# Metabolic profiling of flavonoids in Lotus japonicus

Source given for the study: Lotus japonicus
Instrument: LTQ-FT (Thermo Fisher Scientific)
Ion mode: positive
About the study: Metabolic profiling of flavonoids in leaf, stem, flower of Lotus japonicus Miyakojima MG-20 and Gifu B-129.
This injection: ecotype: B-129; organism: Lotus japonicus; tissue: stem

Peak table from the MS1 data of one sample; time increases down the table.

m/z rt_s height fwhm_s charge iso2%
1089.419 2361 1.2e4 11 1 -
1335.467 2361 1.1e4 6 1 -
635.197 2361 1.0e4 14 - -
541.298 2361 9.8e3 9 - -
308.001 2362 2.4e4 61 - -
827.418 2362 9.6e3 10 - -
1121.573 2363 1.4e4 7 1 25
697.198 2364 1.9e4 9 1 -
711.177 2364 1.8e4 12 - -
282.092 2364 9.9e3 7 3 -
829.215 2364 8.7e3 8 - -
235.180 2365 2.8e4 7 - -
883.159 2365 2.5e4 7 1 -
867.184 2365 2.1e4 8 1 -
891.153 2365 2.1e4 8 1 52
492.244 2365 2.0e4 10 1 -
764.312 2365 2.0e4 10 1 -
423.129 2365 1.8e4 9 2 -
497.199 2365 1.6e4 6 - -
425.611 2365 1.5e4 7 2 -
763.208 2365 1.2e4 8 1 -
770.250 2365 1.0e4 10 - -
1437.512 2365 8.9e3 6 1 -
775.208 2366 2.9e4 9 1 -
811.229 2366 1.8e4 8 1 -
434.097 2366 9.6e3 7 - -
653.207 2366 8.9e3 9 - -
818.982 2367 1.8e4 26 - -
769.268 2367 1.1e4 9 - -
311.995 2367 1.0e4 16 - -
803.202 2369 9.5e3 9 - -
417.875 2370 3.3e4 10 3 -
1399.673 2370 2.1e4 9 1 38
1254.525 2370 1.8e4 11 1 -
313.404 2370 1.8e4 10 - -
545.783 2370 1.5e4 11 - -
568.224 2370 1.0e4 8 - -
313.655 2370 1.0e4 10 - -
1273.120 2370 1.0e4 11 2 -
1415.668 2370 9.2e3 8 1 -
417.870 2371 3.7e4 9 3 -
271.188 2371 3.3e4 12 - -
417.879 2371 2.7e4 11 3 -
249.206 2371 2.4e4 30 - -
553.780 2371 1.8e4 10 2 -
1361.534 2371 1.2e4 10 1 -
1264.135 2371 1.1e4 9 - -
637.800 2371 1.1e4 11 2 -
674.785 2371 1.0e4 11 2 -
1284.573 2371 9.6e3 6 2 -
1437.221 2371 8.8e3 12 2 -
981.503 2372 3.0e4 11 1 -
418.204 2372 2.2e4 10 - -
479.755 2372 1.7e4 11 2 -
313.406 2372 1.6e4 8 - -
1276.099 2372 1.5e4 9 1 -
849.063 2372 1.3e4 8 - -
1385.659 2372 1.3e4 8 1 -
319.842 2372 9.4e3 11 3 -
319.838 2372 8.9e3 8 3 -
554.282 2372 8.7e3 11 2 -
941.510 2373 3.1e4 11 1 15
1172.589 2373 2.5e4 7 2 -
797.468 2373 2.3e4 10 1 -
627.060 2373 1.7e4 7 - -
457.368 2374 2.7e4 11 1 -
421.346 2374 1.6e4 8 - -
783.453 2374 1.5e4 10 1 -
546.285 2374 1.1e4 11 - -
1337.567 2374 1.0e4 11 1 -
304.641 2374 1.0e4 34 2 -
1274.125 2374 9.7e3 5 - -
878.307 2374 8.8e3 9 - -
597.379 2374 1.8e4 10 1 -
666.799 2374 1.4e4 9 - -
1280.575 2374 1.1e4 9 2 -
915.531 2374 1.1e4 10 1 -
1353.540 2374 1.0e4 10 - -
769.473 2374 9.6e3 8 - -
271.188 2376 3.4e4 4 - -
308.001 2376 2.2e4 33 - -
918.332 2376 1.4e4 6 - -
379.038 2376 9.5e3 46 - -
687.312 2376 8.9e3 6 - -
373.154 2377 2.0e4 9 - -
783.200 2378 2.0e4 10 1 -
767.227 2378 1.9e4 9 1 -
589.189 2378 1.6e4 9 - -
633.239 2378 1.6e4 10 1 -
650.265 2378 1.4e4 9 - -
373.150 2378 1.0e4 9 2 -
535.238 2379 2.8e4 8 1 -
791.194 2379 1.8e4 7 - -
773.245 2379 1.0e4 6 - -
375.632 2379 9.7e3 9 2 -
718.252 2380 1.5e4 13 1 -
355.636 2380 1.2e4 10 2 -
746.343 2380 9.8e3 8 1 -
693.260 2380 9.1e3 8 1 -
793.191 2380 8.7e3 7 - -
733.231 2381 2.4e4 10 1 -
728.276 2382 3.3e4 10 - -
224.554 2382 1.7e4 10 2 -
472.093 2382 1.4e4 11 - -
1057.379 2382 8.9e3 9 - -
287.055 2383 1.4e4 8 - -
224.555 2384 1.7e4 11 2 -
925.323 2384 9.8e3 9 - -
1239.599 2385 3.1e4 9 1 24
405.208 2386 9.6e3 13 - -
605.186 2386 9.6e3 9 - -
899.296 2387 1.3e4 10 1 -
853.252 2388 2.7e4 8 1 13
885.189 2389 1.0e4 8 1 -
453.175 2390 3.4e4 10 1 -
425.211 2391 1.0e4 9 - -
271.188 2392 3.6e4 19 - -
849.413 2392 2.0e4 9 1 13
723.287 2392 1.3e4 20 1 -
235.180 2394 2.4e4 20 1 -
540.612 2396 1.2e4 40 - -
720.268 2397 1.8e4 8 1 -
1107.557 2397 1.5e4 16 1 -
697.308 2397 1.4e4 8 - -
304.640 2399 8.8e3 8 - -
388.154 2400 1.2e4 5 - -
562.341 2400 9.1e3 87 - -
249.206 2401 1.9e4 7 - -
997.311 2401 8.8e3 7 1 -
1275.596 2402 1.8e4 9 1 -
1254.115 2402 1.4e4 7 1 -
700.244 2402 9.3e3 9 - -
1091.562 2403 2.5e4 9 1 29
494.223 2403 1.6e4 10 - -
626.809 2403 1.3e4 9 2 -
627.286 2403 1.0e4 9 - -
308.000 2404 1.8e4 8 1 -
477.196 2404 1.1e4 9 - -
303.049 2404 1.0e4 4 - -
425.053 2404 8.8e3 14 - -
388.155 2405 2.5e4 7 - -
499.178 2405 1.3e4 9 - -
235.180 2406 2.9e4 7 1 -
309.998 2406 2.0e4 34 - -
433.047 2406 1.2e4 12 - -
500.176 2406 1.1e4 11 - -
393.110 2406 8.8e3 13 - -
534.248 2407 2.0e4 32 1 -
435.086 2408 3.6e4 11 1 13
457.074 2408 3.3e4 11 1 -
891.158 2408 3.0e4 9 1 -
217.546 2408 1.7e4 7 2 -
217.544 2408 9.7e3 6 2 -
235.180 2409 2.6e4 5 - -
761.226 2409 2.4e4 10 1 -
249.206 2409 2.3e4 13 - -
853.252 2409 2.0e4 11 - -
1239.599 2409 1.9e4 10 1 34
303.050 2409 1.7e4 6 1 -
1192.573 2410 2.1e4 9 1 29
217.546 2411 1.5e4 11 2 -
567.171 2411 1.4e4 9 - -
697.307 2411 1.2e4 8 - -
665.281 2411 1.1e4 25 - -
945.504 2411 1.0e4 14 1 -
607.202 2412 1.4e4 12 - -
589.191 2412 1.1e4 13 - -
683.292 2412 1.1e4 11 1 -
1251.597 2412 9.4e3 10 1 -
854.255 2413 1.0e4 9 - -
563.176 2415 9.9e3 7 - -
1376.443 2416 9.8e3 12 1 -
235.180 2417 2.3e4 9 1 -
308.000 2417 2.0e4 9 - -
847.228 2417 1.7e4 9 1 -
817.217 2417 1.5e4 8 1 -
271.188 2419 3.4e4 26 - -
807.270 2419 1.5e4 10 1 -
842.307 2420 1.2e4 11 1 -
628.207 2420 8.7e3 6 - -
564.207 2421 2.1e4 10 1 -
249.206 2422 1.9e4 7 - -
569.163 2422 1.2e4 10 - -
756.364 2422 1.3e4 8 - -
665.116 2422 1.1e4 8 - -
308.000 2423 1.7e4 6 - -
1253.615 2423 1.2e4 7 1 -
673.110 2423 1.1e4 7 1 57
1265.615 2423 9.2e3 8 1 -
764.312 2423 9.0e3 10 1 -
1238.412 2424 2.8e4 7 1 33
314.112 2424 1.8e4 7 2 -
1243.367 2424 1.7e4 7 1 33
314.113 2424 1.3e4 11 2 -
729.275 2424 1.2e4 11 1 -
366.171 2424 1.1e4 5 - -
769.267 2424 9.0e3 8 - -
976.365 2425 1.4e4 10 1 -
1121.573 2425 1.0e4 10 - -
1219.469 2425 1.0e4 10 1 -
271.188 2426 2.7e4 5 - -
981.320 2426 2.0e4 8 1 -
813.220 2426 1.4e4 10 1 -
808.265 2426 1.3e4 6 1 -
501.100 2427 2.0e4 9 1 -
479.110 2427 9.9e3 9 1 -
533.119 2427 9.7e3 10 1 -
1013.257 2427 8.8e3 8 - -
249.206 2428 2.1e4 8 - -
1081.278 2428 1.4e4 9 1 -
735.238 2428 9.5e3 9 1 -
759.205 2428 8.7e3 9 - -
819.231 2429 1.9e4 8 1 -
1107.557 2430 1.6e4 9 - -
949.200 2430 1.5e4 9 1 -
859.163 2430 1.3e4 8 1 68
835.196 2430 1.3e4 9 1 -
751.210 2430 1.2e4 10 - -
851.168 2431 1.5e4 8 - -
418.102 2431 8.7e3 5 - -
271.188 2432 2.9e4 7 - -
287.055 2432 2.4e4 10 1 -
224.552 2432 1.9e4 11 2 -
1075.495 2432 1.5e4 7 1 -
951.126 2433 1.8e4 7 1 -
471.082 2433 1.3e4 11 - -
982.354 2433 1.0e4 15 1 -
947.317 2433 9.5e3 12 1 -
1023.333 2434 1.5e4 8 1 -
308.000 2436 1.9e4 15 1 20
309.998 2437 2.2e4 42 - -
271.188 2438 3.4e4 5 - -
235.180 2438 2.6e4 21 - -
249.206 2439 2.2e4 23 - -
1136.583 2440 1.6e4 8 1 28
720.289 2441 3.6e4 11 1 -
271.188 2443 2.8e4 6 - -
235.180 2443 2.4e4 6 - -
1107.557 2444 2.5e4 7 1 17
1259.365 2444 1.4e4 6 1 -
754.270 2444 1.1e4 9 1 -
242.118 2444 9.8e3 9 2 -
955.399 2445 3.6e4 8 1 -
242.120 2445 1.7e4 10 2 -
486.186 2445 1.2e4 8 - -
505.168 2445 8.7e3 7 - -
950.443 2446 1.9e4 6 1 -
546.218 2446 1.2e4 8 - -
987.334 2447 1.0e4 8 1 -
1153.466 2448 9.1e3 8 - -
271.188 2449 3.0e4 9 - -
332.641 2449 2.8e4 8 2 -
816.984 2449 2.7e4 49 1 -
479.110 2449 2.2e4 11 1 -
332.638 2449 1.4e4 8 2 -
687.264 2449 1.4e4 11 1 -
815.991 2449 1.2e4 16 - -
967.305 2449 1.1e4 8 - -
239.559 2449 9.5e3 10 2 -
979.211 2449 8.9e3 9 - -
501.100 2450 2.7e4 12 1 -
681.276 2450 2.2e4 13 1 -
689.205 2450 2.1e4 10 1 -
813.462 2450 1.1e4 16 1 -
812.990 2450 1.0e4 30 - -
555.205 2451 1.2e4 18 - -
1221.551 2451 1.1e4 9 1 -
317.065 2451 1.0e4 12 - -
1361.597 2452 3.1e4 9 1 34
533.223 2452 2.0e4 9 - -
669.809 2452 1.4e4 9 2 -
813.220 2452 1.0e4 12 1 -
1193.557 2452 9.7e3 9 1 -
990.492 2453 9.9e3 8 1 -
995.481 2454 3.1e4 8 1 16
550.249 2454 1.4e4 17 - -
808.266 2454 1.3e4 10 - -
455.352 2455 1.6e4 8 1 -
683.237 2455 1.0e4 9 - -
304.641 2455 9.3e3 37 - -
697.308 2456 1.0e4 10 1 -
271.188 2457 3.1e4 4 - -
687.190 2457 1.7e4 7 1 -
682.234 2458 3.0e4 8 - -
449.100 2458 9.3e3 7 - -
633.817 2459 1.8e4 11 2 -
817.218 2459 1.5e4 9 1 -
726.298 2459 9.5e3 8 1 -
1105.578 2460 2.3e4 13 1 23
308.000 2460 1.9e4 7 - -
303.049 2460 1.4e4 6 - -
787.208 2460 1.4e4 9 1 -
634.319 2460 1.1e4 12 2 -
249.206 2461 2.2e4 14 - -
881.232 2462 3.4e4 9 1 13
841.240 2462 1.5e4 9 1 -
599.394 2462 8.9e3 7 - -
765.278 2463 2.3e4 10 1 -
1289.612 2463 2.1e4 14 1 -
725.286 2464 2.2e4 10 1 -
919.190 2464 1.3e4 7 1 19
471.090 2464 2.5e4 12 1 -
224.554 2464 2.1e4 9 2 -
758.265 2464 1.1e4 9 1 -
224.552 2464 1.1e4 8 2 -
303.050 2466 2.2e4 8 - -
603.798 2466 2.0e4 9 2 -
898.479 2466 1.4e4 7 1 -
568.223 2468 2.1e4 10 1 -
681.276 2469 1.9e4 12 1 -
687.263 2469 1.1e4 6 1 -
332.641 2469 1.0e4 8 2 -
647.271 2470 1.4e4 8 1 -
815.276 2470 1.1e4 8 1 -
850.312 2470 8.8e3 8 - -
647.158 2471 8.9e3 9 - -
309.998 2473 2.2e4 33 - -
272.478 2473 2.0e4 9 3 -
533.129 2473 1.4e4 10 - -
204.858 2473 9.7e3 9 - -
687.313 2473 9.6e3 9 - -
249.206 2474 3.1e4 15 - -
235.180 2474 3.0e4 14 1 -
971.316 2474 1.7e4 9 1 -
272.808 2474 9.7e3 8 - -
204.608 2475 2.4e4 8 - -
272.477 2475 2.2e4 8 3 -
839.405 2475 2.1e4 9 1 -
272.475 2475 1.8e4 9 3 -
689.365 2475 1.7e4 6 - -
272.473 2475 1.7e4 7 3 -
204.606 2475 1.4e4 9 - -
536.343 2475 1.3e4 9 - -
204.859 2475 1.0e4 8 - -
204.860 2475 8.9e3 5 - -
617.404 2476 3.7e4 8 1 -
981.502 2476 2.1e4 9 1 -
848.297 2477 1.2e4 10 - -
455.352 2477 9.0e3 10 - -
641.280 2479 9.5e3 9 - -
526.218 2480 1.3e4 12 1 -
271.188 2482 3.3e4 11 - -
898.478 2482 2.5e4 8 1 -
536.224 2482 1.2e4 11 1 -
540.234 2482 9.2e3 10 - -
501.196 2483 2.0e4 9 1 -
697.308 2483 1.7e4 10 1 -
581.120 2483 1.2e4 7 - -
519.198 2483 1.0e4 6 1 -
492.244 2484 9.9e3 8 - -
573.126 2484 8.9e3 10 - -
841.275 2486 8.9e3 10 1 -
868.286 2487 9.2e3 7 - -
271.188 2488 3.8e4 6 - -
660.249 2489 3.3e4 10 1 -
249.206 2489 1.9e4 8 - -
489.197 2489 1.3e4 10 - -
665.205 2490 2.4e4 10 1 -
308.001 2490 2.1e4 38 - -
366.176 2490 9.5e3 11 - -
697.143 2491 8.9e3 8 - -
926.271 2492 1.1e4 8 1 -
1133.535 2492 9.6e3 8 1 -
665.281 2494 2.2e4 11 - -
249.206 2494 2.2e4 9 - -
727.259 2494 1.0e4 10 - -
681.254 2495 1.6e4 10 1 -
617.405 2497 2.0e4 10 1 -
459.222 2497 1.8e4 10 1 -
802.276 2497 1.2e4 10 1 -
333.649 2497 1.1e4 9 2 -
689.279 2498 3.0e4 10 1 -
990.526 2498 2.4e4 8 1 19
995.481 2498 1.2e4 7 1 -
309.998 2499 2.0e4 20 - -
901.336 2500 1.7e4 9 1 -
1047.346 2500 1.6e4 11 1 -
989.343 2500 8.9e3 13 - -
1006.354 2501 3.6e4 9 - -
1042.391 2501 2.6e4 10 1 -
1011.310 2501 2.3e4 10 1 -
971.284 2501 1.0e4 9 1 -
626.302 2501 9.4e3 10 - -
525.303 2501 8.8e3 8 - -
1097.477 2502 1.8e4 8 1 18
537.748 2502 9.8e3 9 2 -
719.400 2503 2.7e4 9 1 -
701.389 2503 2.3e4 8 1 -
304.642 2503 9.1e3 17 - -
235.180 2504 2.4e4 16 - -
308.001 2505 2.2e4 7 - -
540.947 2505 1.2e4 42 - -
339.144 2507 9.2e3 8 - -
745.168 2508 1.4e4 7 1 38
737.174 2509 1.3e4 8 1 -
271.188 2510 3.1e4 17 1 -
815.275 2511 3.1e4 11 1 10
850.312 2511 2.2e4 14 1 22
525.363 2511 9.0e3 11 - -
1269.610 2512 3.5e4 10 1 30
